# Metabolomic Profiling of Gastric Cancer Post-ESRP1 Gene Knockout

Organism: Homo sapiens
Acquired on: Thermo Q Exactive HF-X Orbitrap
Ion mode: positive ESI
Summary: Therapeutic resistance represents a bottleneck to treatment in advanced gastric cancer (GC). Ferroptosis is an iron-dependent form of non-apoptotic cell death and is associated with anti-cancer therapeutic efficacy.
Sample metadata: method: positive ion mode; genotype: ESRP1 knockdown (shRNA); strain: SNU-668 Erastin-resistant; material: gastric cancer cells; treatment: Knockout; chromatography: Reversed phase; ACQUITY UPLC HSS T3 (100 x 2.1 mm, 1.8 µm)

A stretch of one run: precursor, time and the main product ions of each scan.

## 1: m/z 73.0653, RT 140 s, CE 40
mz & height (%) \\
55.0548 & 86 \\
56.0502 & 13 \\
56.0581 & 5 \\
57.0344 & 5 \\
61.0110 & 19 \\
62.0243 & 38 \\
62.9899 & 4 \\
71.0295 & 100 \\
71.5301 & 14 \\
73.0651 & 39 \\

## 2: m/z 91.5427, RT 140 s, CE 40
mz & height (%) \\
56.9654 & 7 \\
62.0244 & 4 \\
65.0390 & 38 \\
71.0294 & 18 \\
72.9374 & 16 \\
73.0472 & 100 \\
74.0474 & 6 \\
82.0140 & 17 \\

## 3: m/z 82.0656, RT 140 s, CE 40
mz & height (%) \\
55.0548 & 7 \\
62.0243 & 43 \\
71.0295 & 100 \\

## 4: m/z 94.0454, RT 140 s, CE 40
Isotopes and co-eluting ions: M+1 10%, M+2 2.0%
mz & height (%) \\
62.0243 & 40 \\
63.0228 & 5 \\
67.0547 & 5 \\
71.0296 & 100 \\
72.0283 & 14 \\
82.0142 & 7 \\

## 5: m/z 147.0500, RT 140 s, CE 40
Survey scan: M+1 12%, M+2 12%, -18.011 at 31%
mz & height (%) \\
84.0447 & 84 \\
86.9940 & 73 \\
91.0546 & 100 \\
119.0498 & 100 \\
119.0848 & 72 \\

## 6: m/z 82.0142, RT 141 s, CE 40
mz & height (%) \\
55.0548 & 5 \\
62.0243 & 40 \\
71.0295 & 100 \\
82.0142 & 11 \\

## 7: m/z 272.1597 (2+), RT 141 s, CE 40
mz & height (%) \\
70.0655 & 89 \\
84.0813 & 34 \\
86.0970 & 100 \\
86.1082 & 17 \\
110.0712 & 14 \\
116.0712 & 32 \\
129.1020 & 78 \\
186.1233 & 19 \\
249.4756 & 11 \\
341.0949 & 11 \\
465.4836 & 13 \\
517.6631 & 12 \\

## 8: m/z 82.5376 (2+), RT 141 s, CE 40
mz & height (%) \\
55.0548 & 8 \\
62.0243 & 41 \\
62.5250 & 7 \\
63.0231 & 5 \\
71.0296 & 100 \\
71.5302 & 19 \\
72.0282 & 12 \\
100.0245 & 11 \\

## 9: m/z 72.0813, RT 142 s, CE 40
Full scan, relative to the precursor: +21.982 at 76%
mz & height (%) \\
55.0184 & 4 \\
55.0548 & 100 \\
57.0577 & 15 \\
61.0108 & 8 \\
72.0812 & 66 \\

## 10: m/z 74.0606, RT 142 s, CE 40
mz & height (%) \\
56.0500 & 3 \\
56.9654 & 2 \\
57.0341 & 6 \\
62.0243 & 13 \\
62.5247 & 2 \\
71.0295 & 39 \\
71.5302 & 6 \\
72.0284 & 7 \\
74.0604 & 100 \\

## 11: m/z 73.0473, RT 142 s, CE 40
mz & height (%) \\
55.0187 & 5 \\
55.0548 & 85 \\
56.0505 & 9 \\
56.0586 & 9 \\
57.0343 & 7 \\
61.0108 & 17 \\
62.0243 & 42 \\
62.9905 & 5 \\
71.0295 & 100 \\
71.5304 & 14 \\
73.0472 & 73 \\

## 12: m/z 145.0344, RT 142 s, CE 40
mz & height (%) \\
68.9824 & 71 \\
71.0497 & 30 \\
84.9601 & 33 \\
86.9930 & 46 \\
99.0440 & 80 \\
117.0394 & 78 \\
118.0628 & 23 \\
145.0329 & 100 \\

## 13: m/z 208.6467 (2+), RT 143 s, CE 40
mz & height (%) \\
70.0658 & 74 \\
72.0812 & 91 \\
84.0445 & 40 \\
84.0813 & 54 \\
86.0969 & 100 \\
96.0803 & 16 \\
112.0869 & 15 \\
120.5774 & 14 \\
129.1026 & 88 \\
130.0858 & 45 \\
138.9642 & 13 \\
147.1126 & 50 \\
149.0235 & 23 \\
149.0594 & 19 \\
156.9750 & 28 \\
184.9703 & 30 \\
202.9800 & 15 \\
240.1425 & 17 \\
268.1379 & 24 \\
280.6095 & 13 \\
288.1983 & 14 \\
303.0685 & 20 \\

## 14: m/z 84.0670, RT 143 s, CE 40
mz & height (%) \\
56.0502 & 10 \\
57.0342 & 4 \\
63.0231 & 39 \\
72.0283 & 100 \\
81.0339 & 4 \\

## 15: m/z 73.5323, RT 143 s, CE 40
mz & height (%) \\
55.0548 & 55 \\
56.0498 & 11 \\
56.0582 & 8 \\
57.0340 & 4 \\
61.0108 & 14 \\
62.0243 & 32 \\
71.0296 & 100 \\
71.5302 & 18 \\
72.0285 & 9 \\

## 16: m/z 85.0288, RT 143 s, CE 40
mz & height (%) \\
50.9743 & 6 \\
56.9655 & 12 \\
57.0343 & 17 \\
57.0580 & 11 \\
58.0664 & 7 \\
67.0549 & 17 \\
69.0343 & 8 \\
69.0707 & 44 \\
85.0289 & 100 \\

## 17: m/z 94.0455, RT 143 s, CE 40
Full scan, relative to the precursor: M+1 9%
mz & height (%) \\
62.0243 & 43 \\
63.0231 & 5 \\
67.0547 & 4 \\
71.0296 & 100 \\
72.0282 & 15 \\
82.0143 & 8 \\

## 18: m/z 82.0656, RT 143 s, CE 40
mz & height (%) \\
55.0548 & 6 \\
62.0243 & 51 \\
71.0296 & 100 \\

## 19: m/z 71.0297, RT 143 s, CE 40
mz & height (%) \\
53.0029 & 6 \\
53.0393 & 5 \\
55.0547 & 100 \\
56.0502 & 6 \\
57.0580 & 26 \\
62.0244 & 31 \\
62.5253 & 6 \\
63.0230 & 5 \\
71.0297 & 72 \\

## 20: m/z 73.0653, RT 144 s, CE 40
mz & height (%) \\
55.0185 & 4 \\
55.0548 & 68 \\
56.0501 & 7 \\
56.0584 & 4 \\
61.0110 & 14 \\
62.0243 & 45 \\
62.5251 & 5 \\
71.0296 & 100 \\
71.5303 & 13 \\
73.0652 & 33 \\

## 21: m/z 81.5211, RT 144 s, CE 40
mz & height (%) \\
62.0243 & 46 \\
71.0296 & 100 \\
79.0546 & 6 \\

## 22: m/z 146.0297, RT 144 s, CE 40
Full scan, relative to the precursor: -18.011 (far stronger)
mz & height (%) \\
91.0547 & 100 \\
119.0509 & 36 \\
119.0860 & 50 \\

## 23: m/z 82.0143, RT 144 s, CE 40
mz & height (%) \\
55.0548 & 6 \\
62.0243 & 49 \\
71.0295 & 100 \\
82.0142 & 13 \\

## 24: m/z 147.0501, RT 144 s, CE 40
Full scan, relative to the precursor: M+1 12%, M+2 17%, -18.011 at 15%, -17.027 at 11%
mz & height (%) \\
58.0239 & 52 \\
84.0446 & 74 \\
84.0813 & 63 \\
86.9923 & 86 \\
91.0544 & 100 \\

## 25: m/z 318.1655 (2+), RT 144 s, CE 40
mz & height (%) \\
51.3659 & 6 \\
70.0655 & 35 \\
72.0812 & 13 \\
73.8990 & 6 \\
84.0448 & 8 \\
84.0811 & 8 \\
86.0969 & 54 \\
88.0399 & 14 \\
103.0544 & 8 \\
110.0712 & 11 \\
120.0811 & 100 \\
121.0846 & 7 \\
133.0607 & 11 \\
141.1013 & 7 \\
143.1170 & 9 \\
156.1012 & 9 \\
201.1229 & 63 \\
202.1263 & 7 \\
212.7741 & 7 \\
229.1185 & 20 \\
309.6591 & 9 \\
318.1658 & 30 \\

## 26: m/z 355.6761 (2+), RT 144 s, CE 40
mz & height (%) \\
70.0656 & 100 \\
73.0470 & 42 \\
74.0604 & 9 \\
84.0811 & 9 \\
91.0577 & 20 \\
110.0713 & 78 \\
136.0608 & 21 \\
141.1015 & 18 \\
166.0609 & 7 \\
169.0974 & 11 \\
239.1139 & 6 \\
249.1857 & 6 \\
251.1506 & 15 \\
268.9790 & 10 \\
282.6422 & 16 \\
285.0088 & 23 \\
303.0447 & 6 \\
311.1534 & 10 \\
318.1625 & 6 \\
320.1580 & 79 \\
320.6603 & 24 \\
355.6809 & 12 \\

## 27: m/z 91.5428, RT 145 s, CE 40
mz & height (%) \\
56.9654 & 8 \\
62.0242 & 6 \\
65.0390 & 33 \\
71.0294 & 14 \\
72.0283 & 4 \\
72.9373 & 16 \\
73.0473 & 100 \\
74.0486 & 8 \\
82.0138 & 16 \\

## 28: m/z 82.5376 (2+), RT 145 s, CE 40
mz & height (%) \\
55.0548 & 8 \\
62.0243 & 47 \\
62.5251 & 7 \\
63.0230 & 6 \\
71.0296 & 100 \\
71.5303 & 19 \\
72.0283 & 13 \\
100.0246 & 11 \\

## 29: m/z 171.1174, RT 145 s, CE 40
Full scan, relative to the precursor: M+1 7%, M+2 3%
mz & height (%) \\
69.9834 & 4 \\
70.9800 & 5 \\
87.9939 & 7 \\
88.9903 & 7 \\
106.0044 & 6 \\
107.0010 & 6 \\
124.1058 & 17 \\
125.1121 & 100 \\
126.1149 & 7 \\
129.0200 & 5 \\
130.0170 & 4 \\
171.1167 & 6 \\

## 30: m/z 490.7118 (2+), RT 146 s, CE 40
mz & height (%) \\
70.0656 & 15 \\
86.0964 & 4 \\
87.0557 & 6 \\
120.0808 & 100 \\
121.0846 & 7 \\
127.0499 & 4 \\
133.0609 & 13 \\
173.0549 & 4 \\
177.1018 & 60 \\
178.1066 & 7 \\
205.0975 & 18 \\
227.1129 & 5 \\
262.1158 & 4 \\
388.6696 & 5 \\
481.7076 & 8 \\
482.2031 & 6 \\
490.7127 & 11 \\
604.2804 & 7 \\
776.3197 & 10 \\

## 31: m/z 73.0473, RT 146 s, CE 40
mz & height (%) \\
55.0182 & 5 \\
55.0548 & 57 \\
56.0499 & 7 \\
56.0579 & 4 \\
61.0109 & 14 \\
62.0244 & 37 \\
62.5251 & 5 \\
71.0296 & 100 \\
71.5306 & 12 \\
73.0472 & 61 \\

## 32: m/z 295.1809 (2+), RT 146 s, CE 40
mz & height (%) \\
55.0547 & 18 \\
70.0653 & 53 \\
72.0812 & 100 \\
74.0600 & 10 \\
84.0445 & 15 \\
84.0812 & 47 \\
86.0973 & 22 \\
88.0401 & 11 \\
110.0714 & 17 \\
120.0810 & 58 \\
127.0851 & 16 \\
129.1020 & 30 \\
130.0866 & 13 \\
142.0860 & 12 \\
159.1122 & 23 \\
187.1079 & 88 \\
189.1587 & 21 \\
215.1044 & 14 \\
226.8268 & 9 \\
298.1682 & 10 \\
375.2590 & 94 \\
376.2601 & 15 \\

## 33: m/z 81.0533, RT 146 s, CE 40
mz & height (%) \\
53.0026 & 3 \\
53.0393 & 16 \\
54.0426 & 2 \\
56.9655 & 15 \\
65.0393 & 3 \\
71.0300 & 6 \\
79.0546 & 49 \\
81.0535 & 100 \\

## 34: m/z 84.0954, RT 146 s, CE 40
mz & height (%) \\
56.0501 & 11 \\
63.0231 & 35 \\
72.0283 & 100 \\
81.0333 & 4 \\

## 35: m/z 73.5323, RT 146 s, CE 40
mz & height (%) \\
55.0183 & 4 \\
55.0548 & 58 \\
56.0500 & 9 \\
56.0580 & 6 \\
57.0340 & 5 \\
61.0108 & 15 \\
62.0243 & 38 \\
62.5251 & 4 \\
62.9903 & 4 \\
71.0295 & 100 \\
71.5301 & 16 \\
72.0283 & 9 \\

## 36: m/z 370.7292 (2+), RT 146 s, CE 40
mz & height (%) \\
70.0656 & 100 \\
72.0817 & 7 \\
73.0472 & 20 \\
80.1502 & 5 \\
84.0448 & 8 \\
84.0811 & 14 \\
86.0971 & 12 \\
88.0874 & 6 \\
91.0577 & 9 \\
110.0719 & 10 \\
112.0872 & 5 \\
129.1026 & 10 \\
169.1070 & 5 \\
175.1196 & 10 \\
213.8748 & 4 \\
268.9769 & 6 \\
285.0110 & 14 \\
328.2064 & 8 \\
355.0712 & 17 \\
356.2057 & 12 \\
370.7297 & 96 \\
497.9821 & 4 \\

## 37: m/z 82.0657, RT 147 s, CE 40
mz & height (%) \\
55.0548 & 8 \\
62.0243 & 48 \\
71.0295 & 100 \\

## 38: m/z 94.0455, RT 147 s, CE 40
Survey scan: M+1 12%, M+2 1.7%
mz & height (%) \\
62.0243 & 43 \\
63.0230 & 5 \\
67.0548 & 4 \\
71.0296 & 100 \\
72.0283 & 15 \\
80.0348 & 4 \\
82.0140 & 6 \\

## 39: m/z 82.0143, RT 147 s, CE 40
mz & height (%) \\
55.0548 & 8 \\
62.0243 & 49 \\
71.0295 & 100 \\
82.0141 & 13 \\

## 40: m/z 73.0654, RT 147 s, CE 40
mz & height (%) \\
55.0548 & 65 \\
56.0501 & 8 \\
56.0581 & 6 \\
57.0341 & 6 \\
61.0110 & 13 \\
62.0244 & 36 \\
62.9899 & 5 \\
71.0296 & 100 \\
71.5303 & 13 \\
73.0651 & 30 \\

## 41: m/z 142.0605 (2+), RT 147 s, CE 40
mz & height (%) \\
55.0185 & 71 \\
55.0547 & 10 \\
56.9429 & 65 \\
58.0655 & 17 \\
58.9988 & 18 \\
67.0549 & 12 \\
72.9379 & 24 \\
82.0140 & 11 \\
97.9689 & 25 \\
100.0253 & 18 \\
112.5424 & 11 \\
113.9637 & 100 \\
116.5573 & 10 \\
119.9872 & 16 \\
121.5469 & 27 \\
130.5527 & 36 \\
131.0550 & 24 \\
131.9740 & 12 \\
158.0682 & 10 \\
170.0676 & 17 \\
188.0770 & 37 \\
206.0864 & 13 \\

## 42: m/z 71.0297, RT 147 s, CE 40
mz & height (%) \\
53.0029 & 6 \\
55.0548 & 100 \\
56.0375 & 4 \\
57.0579 & 25 \\
62.0243 & 27 \\
71.0296 & 72 \\

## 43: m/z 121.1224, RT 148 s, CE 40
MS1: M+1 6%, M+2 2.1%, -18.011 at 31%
mz & height (%) \\
65.0394 & 23 \\
79.0548 & 15 \\
91.0550 & 26 \\
93.0585 & 12 \\
93.0706 & 37 \\
94.0743 & 23 \\
103.0551 & 17 \\
104.0578 & 100 \\

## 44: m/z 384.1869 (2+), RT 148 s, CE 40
mz & height (%) \\
70.0656 & 100 \\
71.0686 & 6 \\
74.0600 & 13 \\
84.0449 & 9 \\
84.0811 & 9 \\
86.0960 & 9 \\
101.0709 & 55 \\
110.0714 & 88 \\
129.0654 & 26 \\
129.1016 & 8 \\
166.0614 & 6 \\
166.0959 & 6 \\
183.1498 & 6 \\
191.0658 & 7 \\
239.1147 & 6 \\
251.1507 & 14 \\
252.0718 & 19 \\
282.6415 & 11 \\
311.1546 & 8 \\
320.1576 & 93 \\
320.6612 & 27 \\
348.2034 & 7 \\

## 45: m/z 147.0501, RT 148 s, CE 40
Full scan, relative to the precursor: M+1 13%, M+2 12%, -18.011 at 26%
mz & height (%) \\
68.9823 & 52 \\
86.9933 & 81 \\
91.0549 & 100 \\
119.0497 & 58 \\
129.0702 & 52 \\

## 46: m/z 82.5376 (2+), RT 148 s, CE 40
mz & height (%) \\
55.0548 & 11 \\
62.0243 & 41 \\
62.5251 & 6 \\
63.0229 & 5 \\
71.0296 & 100 \\
71.5302 & 18 \\
72.0283 & 13 \\
100.0246 & 10 \\

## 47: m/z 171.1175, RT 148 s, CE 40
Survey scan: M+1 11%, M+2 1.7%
mz & height (%) \\
69.9835 & 7 \\
70.9799 & 5 \\
86.9923 & 4 \\
87.9938 & 10 \\
88.9904 & 8 \\
106.0044 & 7 \\
107.0008 & 6 \\
124.1059 & 17 \\
125.1121 & 100 \\
126.1151 & 8 \\
129.0211 & 4 \\
130.0170 & 6 \\
171.1175 & 5 \\

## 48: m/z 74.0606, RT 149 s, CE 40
mz & height (%) \\
56.0500 & 5 \\
56.9654 & 3 \\
57.0339 & 6 \\
62.0242 & 17 \\
62.5248 & 3 \\
63.0229 & 2 \\
71.0295 & 43 \\
71.5303 & 8 \\
72.0280 & 6 \\
74.0604 & 100 \\

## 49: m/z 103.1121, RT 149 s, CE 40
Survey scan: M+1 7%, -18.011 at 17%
mz & height (%) \\
53.0393 & 23 \\
56.0503 & 11 \\
58.0662 & 26 \\
60.0815 & 25 \\
62.0246 & 30 \\
62.9899 & 13 \\
71.0295 & 100 \\
77.0393 & 32 \\
80.0354 & 9 \\
82.0144 & 32 \\
84.9605 & 39 \\
95.0496 & 68 \\
100.0251 & 36 \\

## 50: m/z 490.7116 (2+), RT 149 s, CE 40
mz & height (%) \\
70.0656 & 39 \\
72.0815 & 7 \\
84.0450 & 9 \\
84.0814 & 10 \\
86.0971 & 17 \\
87.0554 & 9 \\
110.0718 & 7 \\
120.0809 & 100 \\
121.0847 & 6 \\
127.0508 & 6 \\
129.1035 & 8 \\
133.0611 & 16 \\
152.0827 & 6 \\
177.1022 & 71 \\
178.1075 & 6 \\
201.1232 & 11 \\
205.0982 & 16 \\
237.2012 & 5 \\
263.0881 & 12 \\
481.7137 & 11 \\
701.7587 & 5 \\
776.3202 & 7 \\

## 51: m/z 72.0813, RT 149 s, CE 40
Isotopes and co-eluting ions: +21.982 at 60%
mz & height (%) \\
55.0548 & 100 \\
57.0579 & 15 \\
61.0109 & 9 \\
72.0813 & 70 \\

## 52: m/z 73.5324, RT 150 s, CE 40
mz & height (%) \\
53.0391 & 5 \\
55.0185 & 6 \\
55.0548 & 78 \\
56.0502 & 13 \\
56.0581 & 8 \\
57.0336 & 8 \\
61.0110 & 24 \\
62.0243 & 36 \\
62.5255 & 6 \\
62.9902 & 6 \\
63.0232 & 4 \\
71.0295 & 100 \\
71.5298 & 14 \\
72.0282 & 9 \\

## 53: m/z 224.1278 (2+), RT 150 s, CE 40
mz & height (%) \\
58.0656 & 9 \\
60.0813 & 6 \\
69.0706 & 2 \\
70.0654 & 6 \\
77.0393 & 2 \\
79.0545 & 13 \\
84.0809 & 4 \\
86.0967 & 2 \\
91.0541 & 7 \\
93.0701 & 41 \\
95.0493 & 2 \\
103.0540 & 2 \\
119.0490 & 6 \\
120.0810 & 18 \\
121.0644 & 16 \\
121.0840 & 21 \\
147.1129 & 2 \\
165.0544 & 38 \\
166.0596 & 3 \\
224.1277 & 100 \\
226.0433 & 8 \\
227.0375 & 3 \\

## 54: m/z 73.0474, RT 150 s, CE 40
mz & height (%) \\
55.0548 & 68 \\
56.0501 & 7 \\
56.0580 & 7 \\
61.0110 & 18 \\
62.0242 & 36 \\
62.5252 & 5 \\
62.9901 & 5 \\
71.0295 & 100 \\
71.5299 & 13 \\
73.0472 & 78 \\

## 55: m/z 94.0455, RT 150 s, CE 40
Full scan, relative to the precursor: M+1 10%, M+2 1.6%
mz & height (%) \\
62.0243 & 42 \\
63.0228 & 6 \\
71.0295 & 100 \\
72.0283 & 15 \\
80.0343 & 4 \\
82.0141 & 7 \\

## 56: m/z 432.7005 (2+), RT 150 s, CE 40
mz & height (%) \\
70.0291 & 39 \\
70.0655 & 64 \\
86.0969 & 25 \\
87.0557 & 31 \\
88.0396 & 100 \\
115.0868 & 17 \\
120.0807 & 83 \\
133.0607 & 50 \\
143.0449 & 21 \\
155.0814 & 13 \\
185.0554 & 43 \\
195.0402 & 18 \\
202.0840 & 17 \\
212.0656 & 12 \\
213.0518 & 20 \\
230.0767 & 60 \\
318.1675 & 21 \\
415.6777 & 14 \\
424.1881 & 17 \\
488.2545 & 40 \\
489.2591 & 14 \\
635.3218 & 18 \\

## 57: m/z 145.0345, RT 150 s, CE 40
mz & height (%) \\
68.9825 & 64 \\
71.0492 & 25 \\
80.0675 & 19 \\
84.9599 & 44 \\
86.9932 & 27 \\
99.0297 & 22 \\
99.0441 & 66 \\
117.0396 & 70 \\
135.0498 & 33 \\
145.0333 & 100 \\

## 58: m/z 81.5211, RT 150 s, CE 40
mz & height (%) \\
62.0244 & 43 \\
71.0296 & 100 \\
79.0547 & 10 \\

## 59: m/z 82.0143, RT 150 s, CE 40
mz & height (%) \\
55.0548 & 12 \\
62.0243 & 45 \\
71.0296 & 100 \\
80.0348 & 4 \\
82.0142 & 13 \\

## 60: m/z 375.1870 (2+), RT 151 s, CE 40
mz & height (%) \\
56.0500 & 9 \\
70.0657 & 71 \\
72.0809 & 19 \\
84.0450 & 14 \\
84.0815 & 24 \\
86.0968 & 73 \\
87.0554 & 12 \\
88.0396 & 13 \\
120.0809 & 100 \\
121.0836 & 8 \\
129.1019 & 15 \\
132.0799 & 11 \\
133.0606 & 9 \\
177.1023 & 16 \\
234.9966 & 8 \\
235.1077 & 26 \\
254.1486 & 10 \\
323.6744 & 49 \\
324.1721 & 12 \\
404.7506 & 7 \\
488.2484 & 11 \\
562.2361 & 8 \\

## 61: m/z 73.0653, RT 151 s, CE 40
mz & height (%) \\
55.0548 & 63 \\
56.0502 & 11 \\
56.0580 & 5 \\
61.0110 & 18 \\
62.0244 & 39 \\
62.5252 & 6 \\
62.9902 & 5 \\
71.0296 & 100 \\
71.5303 & 11 \\
73.0654 & 27 \\

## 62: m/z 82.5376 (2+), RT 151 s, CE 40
mz & height (%) \\
55.0548 & 15 \\
62.0243 & 44 \\
62.5249 & 7 \\
63.0230 & 5 \\
71.0296 & 100 \\
71.5302 & 18 \\
72.0282 & 13 \\
100.0246 & 10 \\

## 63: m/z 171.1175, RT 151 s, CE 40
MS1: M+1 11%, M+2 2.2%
mz & height (%) \\
69.9835 & 7 \\
70.9801 & 6 \\
86.9928 & 5 \\
87.9939 & 10 \\
88.9905 & 9 \\
106.0042 & 7 \\
107.0012 & 8 \\
124.1059 & 16 \\
125.1120 & 100 \\
126.1155 & 7 \\
129.0203 & 6 \\
130.0170 & 5 \\
171.1182 & 5 \\
